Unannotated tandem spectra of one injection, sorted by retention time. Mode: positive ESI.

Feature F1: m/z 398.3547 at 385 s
| m/z | rel. int. |
|---|---|
| 92.057 | 5 |
| 95.086 | 4 |
| 159.101 | 4 |
| 261.176 | 5 |
| 296.295 | 11 |
| 297.289 | 5 |
| 302.830 | 4 |
| 309.276 | 100 |
| 310.282 | 42 |
| 315.189 | 7 |
| 321.202 | 5 |
| 370.398 | 4 |
| 376.041 | 6 |
| 376.363 | 5 |
| 381.302 | 5 |
| 382.351 | 5 |
| 391.195 | 5 |

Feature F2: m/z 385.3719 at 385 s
| m/z | rel. int. |
|---|---|
| 321.184 | 4 |
| 324.328 | 100 |
| 325.325 | 23 |
| 335.040 | 6 |
| 371.190 | 4 |

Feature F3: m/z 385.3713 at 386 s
| m/z | rel. int. |
|---|---|
| 283.257 | 5 |
| 324.326 | 100 |
| 325.328 | 19 |

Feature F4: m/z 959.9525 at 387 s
| m/z | rel. int. |
|---|---|
| 222.132 | 19 |
| 263.236 | 20 |
| 314.041 | 19 |
| 327.121 | 17 |
| 346.312 | 18 |
| 466.336 | 19 |
| 521.306 | 18 |
| 558.238 | 30 |
| 579.159 | 23 |
| 598.684 | 20 |
| 611.313 | 24 |
| 650.835 | 19 |
| 660.364 | 19 |
| 690.371 | 19 |
| 700.809 | 18 |
| 708.684 | 16 |
| 719.681 | 17 |
| 726.676 | 19 |
| 747.668 | 38 |
| 763.670 | 26 |
| 805.517 | 33 |
| 815.832 | 18 |
| 898.758 | 24 |
| 905.248 | 25 |
| 945.380 | 23 |
| 950.456 | 27 |
| 953.452 | 24 |
| 959.951 | 100 |

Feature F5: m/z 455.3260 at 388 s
| m/z | rel. int. |
|---|---|
| 109.102 | 51 |
| 213.221 | 100 |
| 221.188 | 49 |
| 225.039 | 34 |
| 228.125 | 42 |
| 233.064 | 60 |
| 255.218 | 38 |
| 274.167 | 40 |
| 278.185 | 74 |
| 315.879 | 34 |
| 373.083 | 40 |
| 380.816 | 45 |
| 392.655 | 39 |
| 392.819 | 52 |
| 393.300 | 50 |
| 397.247 | 42 |
| 399.031 | 53 |
| 409.306 | 36 |
| 414.166 | 29 |
| 416.100 | 46 |
| 421.301 | 70 |
| 427.034 | 49 |
| 433.183 | 38 |
| 450.398 | 30 |
| 453.229 | 43 |
| 453.304 | 28 |
| 453.336 | 21 |
| 453.798 | 39 |

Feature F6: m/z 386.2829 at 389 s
| m/z | rel. int. |
|---|---|
| 84.044 | 5 |
| 95.084 | 4 |
| 102.053 | 16 |
| 130.049 | 63 |
| 148.059 | 97 |
| 239.238 | 9 |
| 324.324 | 100 |
| 325.328 | 18 |
| 368.281 | 11 |

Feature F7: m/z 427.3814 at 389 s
| m/z | rel. int. |
|---|---|
| 324.326 | 100 |
| 325.328 | 32 |
| 427.387 | 28 |

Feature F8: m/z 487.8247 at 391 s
| m/z | rel. int. |
|---|---|
| 89.060 | 74 |
| 103.038 | 45 |
| 133.090 | 41 |
| 161.119 | 50 |
| 175.096 | 37 |
| 177.111 | 100 |
| 179.119 | 41 |
| 189.046 | 41 |
| 210.120 | 84 |
| 233.070 | 47 |
| 245.155 | 48 |
| 259.237 | 38 |
| 265.096 | 39 |
| 311.908 | 43 |
| 320.684 | 37 |
| 377.214 | 66 |
| 385.288 | 45 |
| 392.830 | 49 |
| 395.230 | 64 |
| 396.253 | 51 |
| 397.712 | 44 |
| 421.249 | 38 |
| 435.764 | 44 |
| 453.203 | 39 |
| 479.307 | 64 |
| 479.817 | 88 |
| 481.255 | 46 |
| 485.372 | 38 |

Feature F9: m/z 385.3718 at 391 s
| m/z | rel. int. |
|---|---|
| 95.083 | 4 |
| 324.324 | 100 |
| 325.325 | 17 |

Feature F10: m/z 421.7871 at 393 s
| m/z | rel. int. |
|---|---|
| 97.101 | 46 |
| 107.071 | 47 |
| 133.088 | 54 |
| 144.076 | 47 |
| 166.102 | 45 |
| 169.195 | 51 |
| 188.101 | 56 |
| 189.047 | 50 |
| 199.100 | 55 |
| 217.105 | 42 |
| 233.070 | 50 |
| 239.150 | 100 |
| 251.078 | 47 |
| 262.122 | 56 |
| 277.093 | 42 |
| 289.180 | 43 |
| 293.680 | 41 |
| 301.276 | 90 |
| 329.192 | 62 |
| 343.258 | 48 |
| 377.215 | 40 |
| 378.243 | 45 |
| 399.256 | 43 |
| 413.774 | 53 |
| 419.221 | 48 |
| 419.738 | 46 |

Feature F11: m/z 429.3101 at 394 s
| m/z | rel. int. |
|---|---|
| 107.083 | 10 |
| 108.085 | 12 |
| 163.027 | 14 |
| 192.215 | 8 |
| 251.044 | 8 |
| 251.074 | 12 |
| 293.216 | 13 |
| 307.276 | 12 |
| 309.283 | 7 |
| 317.808 | 13 |
| 324.327 | 100 |
| 325.333 | 56 |
| 326.330 | 15 |
| 341.810 | 11 |
| 345.205 | 13 |
| 360.897 | 13 |
| 361.712 | 8 |
| 368.318 | 10 |
| 372.238 | 10 |
| 382.864 | 14 |
| 388.893 | 11 |
| 391.217 | 8 |
| 399.252 | 15 |
| 400.246 | 14 |
| 411.308 | 17 |
| 415.249 | 8 |
| 427.225 | 7 |
| 427.364 | 6 |

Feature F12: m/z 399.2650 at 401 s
| m/z | rel. int. |
|---|---|
| 107.084 | 6 |
| 163.048 | 4 |
| 198.097 | 8 |
| 210.885 | 3 |
| 296.031 | 6 |
| 309.283 | 5 |
| 319.215 | 4 |
| 325.322 | 5 |
| 335.155 | 5 |
| 351.859 | 5 |
| 358.284 | 5 |
| 368.883 | 6 |
| 397.189 | 4 |
| 397.237 | 5 |
| 397.271 | 6 |
| 399.270 | 100 |

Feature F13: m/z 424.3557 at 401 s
| m/z | rel. int. |
|---|---|
| 100.115 | 24 |
| 133.083 | 22 |
| 142.166 | 16 |
| 210.100 | 15 |
| 211.113 | 16 |
| 215.999 | 24 |
| 221.142 | 23 |
| 233.169 | 12 |
| 239.150 | 28 |
| 240.151 | 20 |
| 308.907 | 20 |
| 311.185 | 16 |
| 323.259 | 16 |
| 324.336 | 25 |
| 329.194 | 10 |
| 355.326 | 17 |
| 383.170 | 9 |
| 384.193 | 17 |
| 385.181 | 26 |
| 387.107 | 22 |
| 387.226 | 19 |
| 399.171 | 23 |
| 405.315 | 16 |
| 407.335 | 100 |
| 408.353 | 24 |
| 411.223 | 22 |
| 421.349 | 12 |
| 424.362 | 22 |

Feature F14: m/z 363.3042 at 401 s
| m/z | rel. int. |
|---|---|
| 102.062 | 23 |
| 107.075 | 30 |
| 133.085 | 74 |
| 134.086 | 18 |
| 165.110 | 20 |
| 183.169 | 13 |
| 187.083 | 29 |
| 195.122 | 100 |
| 207.058 | 18 |
| 226.951 | 29 |
| 227.957 | 27 |
| 257.246 | 20 |
| 281.243 | 100 |
| 281.277 | 17 |
| 282.247 | 50 |
| 301.207 | 25 |
| 310.829 | 15 |
| 329.206 | 30 |
| 350.899 | 24 |
| 351.147 | 22 |
| 361.203 | 27 |
| 361.304 | 28 |

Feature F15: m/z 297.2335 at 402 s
| m/z | rel. int. |
|---|---|
| 135.037 | 82 |
| 157.015 | 77 |
| 198.193 | 35 |
| 205.088 | 100 |
| 235.896 | 24 |
| 253.136 | 47 |

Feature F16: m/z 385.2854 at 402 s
| m/z | rel. int. |
|---|---|
| 142.938 | 2 |
| 170.067 | 2 |
| 205.883 | 2 |
| 237.180 | 4 |
| 238.132 | 7 |
| 291.892 | 4 |
| 303.242 | 3 |
| 324.326 | 13 |
| 341.224 | 8 |
| 368.866 | 4 |
| 379.990 | 4 |
| 383.183 | 20 |
| 385.288 | 100 |

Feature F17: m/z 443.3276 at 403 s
| m/z | rel. int. |
|---|---|
| 110.102 | 4 |
| 175.106 | 5 |
| 177.112 | 5 |
| 179.063 | 4 |
| 189.161 | 6 |
| 196.132 | 3 |
| 203.136 | 2 |
| 213.164 | 2 |
| 262.914 | 6 |
| 299.069 | 4 |
| 323.184 | 4 |
| 326.265 | 4 |
| 346.256 | 4 |
| 383.184 | 4 |
| 391.352 | 4 |
| 392.816 | 4 |
| 401.081 | 6 |
| 416.399 | 4 |
| 426.330 | 3 |
| 427.336 | 4 |
| 429.275 | 1 |
| 443.332 | 100 |

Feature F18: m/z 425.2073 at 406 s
| m/z | rel. int. |
|---|---|
| 97.098 | 5 |
| 127.145 | 4 |
| 227.237 | 5 |
| 239.180 | 3 |
| 240.150 | 3 |
| 281.130 | 4 |
| 286.085 | 4 |
| 310.903 | 3 |
| 322.310 | 3 |
| 324.321 | 10 |
| 329.213 | 4 |
| 329.882 | 4 |
| 345.186 | 2 |
| 347.311 | 5 |
| 360.848 | 2 |
| 365.190 | 10 |
| 366.191 | 3 |
| 367.184 | 4 |
| 382.330 | 3 |
| 383.830 | 6 |
| 387.255 | 4 |
| 404.087 | 4 |
| 405.180 | 4 |
| 407.177 | 6 |
| 407.331 | 3 |
| 421.861 | 2 |
| 423.318 | 5 |
| 425.214 | 100 |

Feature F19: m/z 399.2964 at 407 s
| m/z | rel. int. |
|---|---|
| 83.019 | 6 |
| 114.084 | 7 |
| 141.063 | 9 |
| 163.154 | 8 |
| 214.923 | 5 |
| 262.918 | 5 |
| 269.185 | 7 |
| 272.109 | 6 |
| 290.920 | 6 |
| 321.378 | 7 |
| 339.266 | 100 |
| 339.331 | 4 |
| 340.263 | 18 |
| 341.269 | 7 |
| 357.328 | 5 |
| 362.916 | 6 |
| 388.265 | 7 |

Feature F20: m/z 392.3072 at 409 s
| m/z | rel. int. |
|---|---|
| 208.171 | 1 |
| 209.115 | 2 |
| 239.236 | 1 |
| 266.246 | 2 |
| 275.887 | 1 |
| 277.153 | 1 |
| 282.202 | 2 |
| 299.312 | 1 |
| 314.860 | 1 |
| 327.240 | 1 |
| 337.205 | 1 |
| 348.326 | 3 |
| 349.021 | 1 |
| 371.325 | 1 |
| 373.072 | 2 |
| 377.321 | 3 |
| 378.254 | 1 |
| 385.254 | 1 |
| 392.312 | 100 |

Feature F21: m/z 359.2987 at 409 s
| m/z | rel. int. |
|---|---|
| 107.083 | 13 |
| 109.101 | 28 |
| 124.111 | 11 |
| 129.119 | 10 |
| 137.131 | 11 |
| 147.113 | 29 |
| 151.160 | 10 |
| 163.145 | 18 |
| 167.121 | 13 |
| 175.144 | 36 |
| 189.162 | 42 |
| 191.174 | 7 |
| 192.180 | 15 |
| 197.054 | 10 |
| 217.190 | 14 |
| 235.165 | 11 |
| 249.241 | 13 |
| 263.079 | 8 |
| 280.920 | 13 |
| 299.271 | 10 |
| 300.277 | 17 |
| 331.019 | 14 |
| 332.918 | 9 |
| 338.966 | 13 |
| 343.196 | 18 |
| 357.283 | 10 |
| 357.725 | 11 |
| 359.300 | 100 |

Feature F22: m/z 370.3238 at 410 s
| m/z | rel. int. |
|---|---|
| 95.088 | 12 |
| 97.102 | 14 |
| 106.084 | 100 |
| 109.105 | 23 |
| 110.106 | 17 |
| 116.006 | 11 |
| 152.079 | 13 |
| 175.936 | 22 |
| 209.983 | 4 |
| 239.131 | 18 |
| 268.262 | 13 |
| 281.264 | 17 |
| 283.258 | 11 |
| 294.875 | 12 |
| 296.291 | 14 |
| 309.277 | 13 |
| 309.322 | 15 |
| 310.274 | 26 |
| 324.326 | 78 |
| 325.327 | 39 |
| 327.314 | 14 |
| 328.674 | 10 |
| 329.188 | 15 |
| 353.715 | 28 |
| 368.280 | 6 |
| 368.419 | 14 |

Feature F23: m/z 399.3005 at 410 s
| m/z | rel. int. |
|---|---|
| 107.068 | 6 |
| 188.858 | 4 |
| 205.068 | 4 |
| 247.873 | 4 |
| 255.103 | 4 |
| 296.287 | 6 |
| 299.059 | 3 |
| 311.296 | 37 |
| 312.290 | 4 |
| 324.148 | 5 |
| 327.076 | 5 |
| 339.260 | 4 |
| 362.238 | 2 |
| 374.819 | 3 |
| 380.858 | 5 |
| 382.920 | 3 |
| 388.255 | 4 |
| 393.139 | 4 |
| 397.235 | 4 |
| 399.306 | 100 |

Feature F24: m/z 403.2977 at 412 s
| m/z | rel. int. |
|---|---|
| 90.975 | 20 |
| 111.038 | 27 |
| 129.054 | 32 |
| 134.942 | 29 |
| 147.067 | 37 |
| 159.112 | 16 |
| 227.130 | 19 |
| 263.232 | 12 |
| 267.200 | 19 |
| 268.839 | 15 |
| 269.926 | 15 |
| 284.275 | 15 |
| 311.290 | 10 |
| 312.298 | 17 |
| 317.199 | 32 |
| 324.115 | 12 |
| 325.271 | 57 |
| 335.234 | 20 |
| 344.984 | 24 |
| 348.164 | 11 |
| 360.219 | 22 |
| 385.293 | 100 |
| 386.345 | 21 |
| 387.315 | 20 |
| 401.214 | 17 |
| 401.376 | 13 |

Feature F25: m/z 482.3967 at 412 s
| m/z | rel. int. |
|---|---|
| 133.087 | 20 |
| 177.108 | 12 |
| 283.175 | 100 |
| 284.176 | 22 |
| 465.377 | 27 |
| 465.952 | 6 |
| 466.379 | 12 |
| 482.400 | 30 |

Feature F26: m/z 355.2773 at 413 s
| m/z | rel. int. |
|---|---|
| 95.085 | 7 |
| 105.077 | 4 |
| 107.086 | 5 |
| 109.099 | 9 |
| 110.100 | 3 |
| 113.097 | 6 |
| 123.116 | 11 |
| 133.098 | 3 |
| 135.116 | 12 |
| 137.132 | 7 |
| 163.149 | 7 |
| 165.127 | 4 |
| 165.163 | 3 |
| 169.156 | 3 |
| 175.143 | 7 |
| 177.162 | 6 |
| 179.180 | 5 |
| 233.223 | 4 |
| 245.227 | 32 |
| 246.233 | 5 |
| 263.236 | 50 |
| 264.240 | 11 |
| 281.239 | 5 |
| 308.906 | 5 |
| 324.231 | 5 |
| 337.272 | 18 |
| 338.354 | 4 |
| 355.280 | 100 |

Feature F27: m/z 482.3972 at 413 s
| m/z | rel. int. |
|---|---|
| 89.060 | 6 |
| 133.084 | 16 |
| 177.111 | 9 |
| 283.174 | 100 |
| 284.179 | 11 |
| 465.378 | 22 |
| 466.378 | 8 |
| 466.398 | 7 |
| 482.403 | 26 |

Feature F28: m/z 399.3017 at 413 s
| m/z | rel. int. |
|---|---|
| 211.064 | 10 |
| 217.096 | 14 |
| 258.116 | 7 |
| 270.120 | 14 |
| 296.299 | 13 |
| 297.287 | 9 |
| 311.293 | 100 |
| 312.298 | 13 |
| 337.107 | 11 |
| 337.215 | 9 |
| 343.915 | 10 |
| 353.267 | 12 |
| 354.240 | 11 |
| 356.154 | 12 |
| 380.320 | 13 |
| 383.319 | 12 |

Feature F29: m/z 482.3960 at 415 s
| m/z | rel. int. |
|---|---|
| 133.082 | 17 |
| 160.978 | 17 |
| 176.076 | 23 |
| 177.109 | 24 |
| 239.147 | 25 |
| 253.162 | 9 |
| 253.186 | 10 |
| 269.241 | 16 |
| 283.178 | 100 |
| 284.183 | 20 |
| 296.294 | 10 |
| 357.152 | 14 |
| 369.236 | 8 |
| 373.971 | 12 |
| 377.212 | 11 |
| 385.759 | 13 |
| 423.328 | 22 |
| 424.315 | 9 |
| 439.206 | 10 |
| 453.025 | 12 |
| 457.176 | 12 |
| 458.224 | 12 |
| 465.380 | 47 |
| 467.379 | 13 |
| 471.942 | 13 |
| 471.993 | 13 |
| 480.359 | 20 |
| 482.402 | 79 |

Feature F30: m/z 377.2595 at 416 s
| m/z | rel. int. |
|---|---|
| 133.084 | 35 |
| 134.085 | 22 |
| 177.111 | 13 |
| 195.119 | 100 |
| 205.918 | 15 |
| 211.063 | 13 |
| 226.094 | 24 |
| 226.157 | 9 |
| 254.869 | 24 |
| 270.081 | 19 |
| 281.894 | 19 |
| 295.259 | 20 |
| 305.830 | 18 |
| 318.172 | 20 |
| 330.388 | 21 |
| 375.240 | 18 |
| 377.262 | 79 |

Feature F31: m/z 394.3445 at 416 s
| m/z | rel. int. |
|---|---|
| 102.066 | 7 |
| 133.082 | 10 |
| 177.110 | 20 |
| 195.120 | 100 |
| 196.141 | 9 |
| 207.057 | 24 |
| 282.856 | 21 |
| 301.295 | 12 |
| 307.262 | 8 |
| 311.051 | 5 |
| 311.248 | 14 |
| 325.330 | 11 |
| 333.150 | 19 |
| 342.192 | 14 |
| 346.928 | 18 |
| 359.250 | 11 |
| 377.325 | 42 |
| 379.333 | 18 |

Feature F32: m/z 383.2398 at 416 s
| m/z | rel. int. |
|---|---|
| 89.072 | 20 |
| 107.071 | 100 |
| 108.068 | 16 |
| 177.898 | 15 |
| 187.029 | 22 |
| 303.293 | 13 |
| 304.247 | 9 |
| 306.818 | 18 |
| 366.174 | 14 |
| 373.837 | 6 |

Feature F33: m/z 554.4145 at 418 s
| m/z | rel. int. |
|---|---|
| 95.085 | 7 |
| 108.088 | 6 |
| 133.084 | 33 |
| 177.113 | 15 |
| 218.103 | 6 |
| 245.132 | 6 |
| 255.229 | 100 |
| 256.229 | 20 |
| 277.860 | 10 |
| 285.172 | 7 |
| 311.257 | 7 |
| 311.298 | 6 |
| 345.207 | 9 |
| 363.214 | 6 |
| 371.226 | 9 |
| 382.132 | 6 |
| 390.815 | 7 |
| 406.705 | 7 |
| 429.289 | 6 |
| 463.768 | 7 |
| 464.251 | 6 |
| 468.363 | 6 |
| 537.396 | 17 |
| 538.397 | 8 |
| 538.596 | 6 |
| 539.022 | 7 |
| 539.504 | 8 |
| 551.373 | 6 |

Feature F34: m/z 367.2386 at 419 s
| m/z | rel. int. |
|---|---|
| 97.966 | 41 |
| 189.009 | 38 |
| 193.943 | 51 |
| 305.135 | 91 |
| 310.227 | 9 |
| 321.119 | 58 |
| 323.072 | 34 |
| 324.329 | 100 |
| 336.916 | 42 |
| 339.167 | 13 |
| 342.169 | 41 |
| 344.169 | 93 |
| 345.171 | 76 |
| 349.264 | 29 |
| 362.187 | 25 |
| 365.268 | 76 |

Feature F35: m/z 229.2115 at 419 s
| m/z | rel. int. |
|---|---|
| 89.057 | 64 |
| 103.080 | 64 |
| 103.100 | 30 |
| 140.114 | 54 |
| 159.138 | 57 |
| 181.159 | 65 |
| 183.910 | 100 |
| 187.932 | 25 |

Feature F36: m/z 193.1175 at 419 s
| m/z | rel. int. |
|---|---|
| 95.087 | 64 |
| 111.065 | 65 |
| 133.090 | 100 |
| 152.085 | 39 |
| 152.828 | 20 |
| 174.972 | 84 |

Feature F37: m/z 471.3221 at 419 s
| m/z | rel. int. |
|---|---|
| 205.175 | 2 |
| 227.227 | 2 |
| 231.015 | 2 |
| 275.015 | 1 |
| 296.958 | 3 |
| 301.206 | 1 |
| 307.189 | 2 |
| 321.201 | 2 |
| 335.188 | 1 |
| 339.226 | 2 |
| 347.256 | 2 |
| 351.154 | 1 |
| 352.697 | 3 |
| 352.781 | 1 |
| 367.278 | 2 |
| 391.341 | 2 |
| 403.278 | 2 |
| 413.208 | 1 |
| 416.958 | 1 |
| 427.255 | 1 |
| 437.351 | 1 |
| 457.269 | 1 |
| 464.257 | 1 |
| 469.283 | 2 |
| 469.306 | 2 |
| 471.328 | 100 |

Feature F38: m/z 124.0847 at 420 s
| m/z | rel. int. |
|---|---|
| 123.087 | 19 |
| 124.050 | 21 |
| 124.086 | 100 |

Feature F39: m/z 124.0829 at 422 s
| m/z | rel. int. |
|---|---|
| 105.003 | 12 |
| 107.364 | 4 |
| 124.085 | 100 |

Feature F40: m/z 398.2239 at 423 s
| m/z | rel. int. |
|---|---|
| 81.069 | 8 |
| 112.110 | 6 |
| 136.079 | 8 |
| 144.087 | 7 |
| 149.024 | 100 |
| 158.029 | 7 |
| 167.035 | 15 |
| 199.928 | 11 |
| 206.108 | 7 |
| 233.118 | 14 |
| 237.070 | 6 |
| 239.086 | 9 |
| 240.102 | 26 |
| 251.123 | 8 |
| 252.073 | 6 |
| 266.082 | 16 |
| 268.093 | 19 |
| 290.899 | 10 |
| 296.131 | 19 |
| 296.291 | 10 |
| 297.122 | 8 |
| 311.295 | 19 |
| 312.920 | 6 |
| 314.138 | 11 |
| 339.332 | 7 |
| 355.178 | 10 |
| 360.017 | 12 |
| 383.328 | 8 |

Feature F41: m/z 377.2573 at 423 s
| m/z | rel. int. |
|---|---|
| 207.059 | 26 |
| 232.990 | 13 |
| 267.111 | 21 |
| 294.088 | 10 |
| 333.242 | 17 |
| 336.149 | 17 |
| 338.897 | 20 |
| 377.260 | 100 |

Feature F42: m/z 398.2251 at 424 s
| m/z | rel. int. |
|---|---|
| 149.023 | 100 |
| 150.025 | 7 |
| 167.031 | 6 |
| 224.071 | 5 |
| 233.117 | 16 |
| 234.122 | 5 |
| 240.101 | 25 |
| 252.066 | 8 |
| 266.080 | 13 |
| 267.087 | 8 |
| 268.095 | 11 |
| 296.123 | 8 |
| 369.194 | 6 |

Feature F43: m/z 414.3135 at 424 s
| m/z | rel. int. |
|---|---|
| 84.042 | 8 |
| 95.085 | 5 |
| 102.055 | 14 |
| 103.062 | 6 |
| 130.051 | 47 |
| 148.060 | 100 |
| 149.064 | 7 |
| 267.124 | 5 |
| 267.266 | 10 |
| 371.697 | 5 |
| 393.171 | 4 |
| 396.308 | 13 |

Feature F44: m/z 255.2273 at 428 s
| m/z | rel. int. |
|---|---|
| 93.068 | 100 |
| 95.084 | 32 |
| 97.063 | 24 |
| 97.100 | 26 |
| 107.084 | 18 |
| 109.101 | 59 |
| 111.080 | 39 |
| 125.095 | 16 |
| 135.123 | 33 |
| 149.129 | 47 |
| 153.125 | 51 |
| 167.143 | 66 |
| 177.156 | 22 |
| 181.156 | 44 |
| 185.156 | 20 |
| 195.138 | 44 |
| 203.237 | 16 |
| 211.090 | 12 |
| 219.210 | 18 |
| 220.213 | 39 |
| 237.223 | 29 |
| 238.220 | 13 |
| 239.938 | 19 |
| 255.230 | 36 |

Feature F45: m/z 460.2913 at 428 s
| m/z | rel. int. |
|---|---|
| 89.063 | 21 |
| 117.093 | 15 |
| 133.059 | 15 |
| 177.110 | 35 |
| 177.131 | 16 |
| 197.223 | 12 |
| 217.092 | 15 |
| 232.122 | 18 |
| 233.138 | 17 |
| 242.189 | 19 |
| 277.087 | 19 |
| 286.288 | 13 |
| 309.130 | 12 |
| 327.199 | 15 |
| 333.181 | 24 |
| 351.206 | 22 |
| 352.205 | 16 |
| 360.256 | 15 |
| 371.231 | 13 |
| 413.159 | 15 |
| 415.272 | 12 |
| 435.720 | 22 |
| 437.238 | 30 |
| 443.291 | 21 |
| 457.351 | 15 |
| 457.793 | 100 |
| 458.289 | 23 |
| 458.333 | 24 |

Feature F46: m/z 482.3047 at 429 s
| m/z | rel. int. |
|---|---|
| 113.127 | 28 |
| 117.101 | 33 |
| 119.085 | 25 |
| 131.068 | 44 |
| 133.083 | 64 |
| 166.091 | 29 |
| 191.945 | 29 |
| 212.061 | 28 |
| 239.156 | 27 |
| 266.956 | 39 |
| 290.160 | 33 |
| 308.224 | 41 |
| 321.227 | 26 |
| 333.189 | 61 |
| 375.194 | 33 |
| 389.201 | 44 |
| 394.256 | 23 |
| 423.329 | 27 |
| 439.222 | 27 |
| 463.988 | 36 |
| 465.755 | 32 |
| 471.339 | 62 |
| 471.822 | 71 |
| 479.228 | 30 |
| 479.372 | 30 |
| 479.804 | 100 |
| 480.316 | 59 |
| 480.351 | 27 |

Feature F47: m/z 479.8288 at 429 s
| m/z | rel. int. |
|---|---|
| 89.060 | 50 |
| 133.085 | 100 |
| 175.117 | 40 |
| 195.118 | 50 |
| 199.167 | 27 |
| 251.076 | 31 |
| 325.715 | 32 |
| 339.232 | 51 |
| 359.791 | 62 |
| 377.223 | 36 |
| 419.219 | 19 |
| 426.419 | 60 |
| 445.811 | 41 |
| 458.171 | 31 |
| 459.838 | 73 |
| 476.979 | 25 |
| 477.245 | 35 |
| 477.331 | 31 |
| 478.269 | 15 |
| 479.828 | 39 |

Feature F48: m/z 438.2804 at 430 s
| m/z | rel. int. |
|---|---|
| 90.061 | 30 |
| 123.056 | 32 |
| 133.085 | 73 |
| 149.082 | 39 |
| 152.156 | 46 |
| 155.176 | 35 |
| 177.110 | 95 |
| 187.110 | 29 |
| 195.909 | 35 |
| 219.131 | 29 |
| 247.867 | 35 |
| 273.173 | 27 |
| 280.228 | 24 |
| 285.272 | 24 |
| 299.183 | 24 |
| 305.252 | 26 |
| 329.174 | 31 |
| 329.202 | 26 |
| 371.241 | 26 |
| 418.328 | 40 |
| 427.196 | 24 |
| 427.805 | 32 |
| 435.708 | 46 |
| 435.783 | 100 |
| 435.815 | 46 |
| 436.289 | 77 |

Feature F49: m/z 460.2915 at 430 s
| m/z | rel. int. |
|---|---|
| 89.063 | 72 |
| 151.093 | 66 |
| 177.119 | 29 |
| 180.069 | 40 |
| 189.054 | 79 |
| 199.173 | 60 |
| 210.107 | 62 |
| 217.126 | 75 |
| 237.149 | 47 |
| 281.177 | 49 |
| 290.164 | 29 |
| 313.276 | 35 |
| 331.215 | 44 |
| 336.077 | 42 |
| 337.826 | 51 |
| 355.220 | 58 |
| 385.315 | 54 |
| 386.917 | 61 |
| 398.970 | 32 |
| 419.054 | 66 |
| 419.212 | 79 |
| 438.720 | 47 |
| 439.239 | 58 |
| 457.301 | 40 |
| 457.343 | 100 |
| 457.785 | 33 |
| 457.827 | 53 |
| 458.327 | 69 |

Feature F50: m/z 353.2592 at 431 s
| m/z | rel. int. |
|---|---|
| 150.138 | 26 |
| 152.060 | 44 |
| 201.023 | 25 |
| 217.034 | 76 |
| 225.022 | 33 |
| 233.061 | 28 |
| 251.083 | 22 |
| 269.102 | 35 |
| 281.195 | 24 |
| 282.217 | 23 |
| 287.122 | 30 |
| 308.914 | 21 |
| 311.160 | 41 |
| 311.195 | 66 |
| 312.186 | 27 |
| 313.191 | 48 |
| 317.275 | 36 |
| 318.204 | 33 |
| 328.166 | 44 |
| 329.161 | 97 |
| 329.198 | 100 |
| 330.155 | 26 |
| 330.685 | 44 |
| 331.218 | 66 |
| 331.300 | 28 |
| 335.201 | 26 |
| 350.213 | 34 |
| 351.205 | 29 |

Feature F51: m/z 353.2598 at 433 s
| m/z | rel. int. |
|---|---|
| 159.032 | 33 |
| 173.984 | 18 |
| 195.051 | 58 |
| 221.070 | 53 |
| 227.101 | 41 |
| 230.920 | 39 |
| 233.070 | 43 |
| 241.103 | 77 |
| 263.235 | 39 |
| 273.875 | 41 |
| 287.189 | 92 |
| 309.144 | 52 |
| 309.681 | 21 |
| 311.175 | 48 |
| 312.668 | 26 |
| 313.287 | 58 |
| 313.318 | 14 |
| 314.884 | 16 |
| 325.242 | 20 |
| 329.156 | 52 |
| 329.199 | 100 |
| 349.309 | 79 |

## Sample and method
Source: Homo sapiens
MS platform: maXis
Study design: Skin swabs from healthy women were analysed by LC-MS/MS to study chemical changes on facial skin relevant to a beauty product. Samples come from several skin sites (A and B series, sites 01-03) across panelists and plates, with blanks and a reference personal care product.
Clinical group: healthy
Extract: ethanol-water 1:1
Method: C18 reverse phase, ESI positive, maXis
Material: facial skin swab
Data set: Shiseido skin samples
